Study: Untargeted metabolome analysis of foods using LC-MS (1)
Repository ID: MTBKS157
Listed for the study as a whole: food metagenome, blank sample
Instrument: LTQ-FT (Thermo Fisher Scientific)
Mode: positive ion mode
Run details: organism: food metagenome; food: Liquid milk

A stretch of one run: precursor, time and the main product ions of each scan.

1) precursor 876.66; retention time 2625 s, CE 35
761.9730 100
829.8014 60
802.5543 36
825.4651 34
757.3319 33
762.7375 32
786.3612 28
830.5800 26
849.1600 24
730.5789 23
846.6110 22

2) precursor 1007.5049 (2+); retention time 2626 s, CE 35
1599.7700 100
1600.7615 80
1975.6261 49
1980.4240 31
1985.5780 24
415.3105 24
896.6696 22
1988.1954 19
1999.1990 17
951.3094 13
1915.7633 12
905.4602 12
1479.5380 12
1581.9034 10
887.8768 10
1468.8136 9
906.0889 9
1389.6549 9
990.1964 8
1874.5085 8
1995.1056 8
1582.8549 8
1981.9636 8
1469.7344 7
849.2368 7
1689.8005 7
1138.5027 7
1266.5850 7
1601.8242 6
1206.5339 6
867.8730 6
546.1993 6
1690.7751 6
791.3060 5
1978.8881 5
902.9009 5

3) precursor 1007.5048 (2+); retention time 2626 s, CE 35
1599.7289 100
415.2912 19
1600.8967 16
896.6704 13
1978.1995 13
905.6194 13
1468.8081 11
951.0500 10
989.7224 9
887.7621 9
1689.7338 9
1479.7526 9
1581.7579 9
845.4880 8
1138.4719 8
1266.6730 8
1948.6663 8
1970.2990 7
1389.6542 7
1960.8888 6
1992.7816 5
1582.7697 5
876.4963 5
1486.7002 5
1422.6404 5
1913.1316 5
1275.7466 4
867.5192 4
840.1760 4
1367.7887 4
734.8514 4
1911.0100 3
849.0514 3
1803.7473 3
975.9105 3
546.3356 3

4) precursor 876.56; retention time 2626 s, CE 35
762.2366 100
825.3797 98
787.1951 88
846.3940 76
805.2682 75
835.6203 71
685.3751 69
771.9808 67
829.5757 67

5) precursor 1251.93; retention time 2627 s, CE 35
1216.2961 100
1142.3707 87
1106.0198 23
1234.8655 20
1203.0096 17
1192.1630 15
1222.4500 14
1223.2480 12
1135.4679 10
1191.3110 9
1212.5732 9
957.7990 8
1217.1675 8
1088.6211 8
1032.6156 7
1143.3947 7
1124.0527 7
1218.9451 7
1198.7615 6
1108.4597 6
1239.5027 6
602.4684 6
1237.0731 5
1004.0391 4
1203.8899 4
1235.9583 4
1099.9148 4
1042.4719 4
1156.0573 4
1226.1323 4
807.6206 4
638.3640 4
1233.7594 4
603.4319 3
757.6245 3
1232.5723 3

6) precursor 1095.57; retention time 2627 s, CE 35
1033.3232 100
1020.3232 95
843.1219 88
829.6471 80
935.7058 58
942.4749 58
945.6105 54
850.6277 53
1068.2603 46

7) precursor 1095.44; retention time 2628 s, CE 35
885.8065 100
1077.6393 61
972.8545 58
917.1213 57

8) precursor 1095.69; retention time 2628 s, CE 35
974.1024 100

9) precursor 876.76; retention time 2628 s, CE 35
829.6129 100
830.4596 28
802.9007 23
762.1590 22
825.3423 18
757.0984 14
805.3959 13
753.9791 12
839.5272 11

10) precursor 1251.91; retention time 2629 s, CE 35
1142.1927 100
1216.2068 96
1234.8145 35
1222.5737 27
1142.9026 25
1146.8770 24
1105.9026 23
1191.7240 20
1207.6990 19
1155.8113 18
1218.4243 17
893.4875 15
1100.4923 14
1032.7756 12
1101.6086 11
1214.6210 10
1099.5652 10
1137.7288 9
1091.0298 9
991.9879 8
1060.4631 7
1075.6517 7
1111.3612 6
761.8690 6
1106.8679 6
1143.8898 6
1162.5280 6
1202.8677 6
1198.3805 5
1014.6879 5
638.3881 5
1113.9146 5
1199.4598 5
1195.0862 5
933.7603 5
927.4674 5

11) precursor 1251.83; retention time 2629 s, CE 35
1216.2388 100
1142.4377 47
1133.2588 44
1205.1478 39
1100.4111 37
1045.3032 27
1204.4360 27
1219.7635 24
1155.4961 24
1203.6169 22
1105.8430 22
1223.4375 21
1143.1676 20
1207.5659 19
1162.9358 17
1224.5061 15
1178.9497 15
1232.6833 14
1171.9484 13
810.9371 12
1090.9075 11
1233.4296 11
1192.6948 10
762.4374 10
834.5250 9
1015.7091 9
1102.3140 8
1101.1437 8
1236.0128 8
1143.8679 8
472.5780 7
996.2026 7
833.3060 7
798.6111 7
993.6793 6
1145.4011 6

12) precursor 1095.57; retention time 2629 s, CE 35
1076.7102 100
997.7212 87
719.2635 71
1045.8893 60
852.4244 51
937.9978 28
598.2351 18
1026.7914 17
1054.7507 16
745.3674 16
927.6901 15
849.9301 12
533.2617 11
925.4028 8
851.3948 8
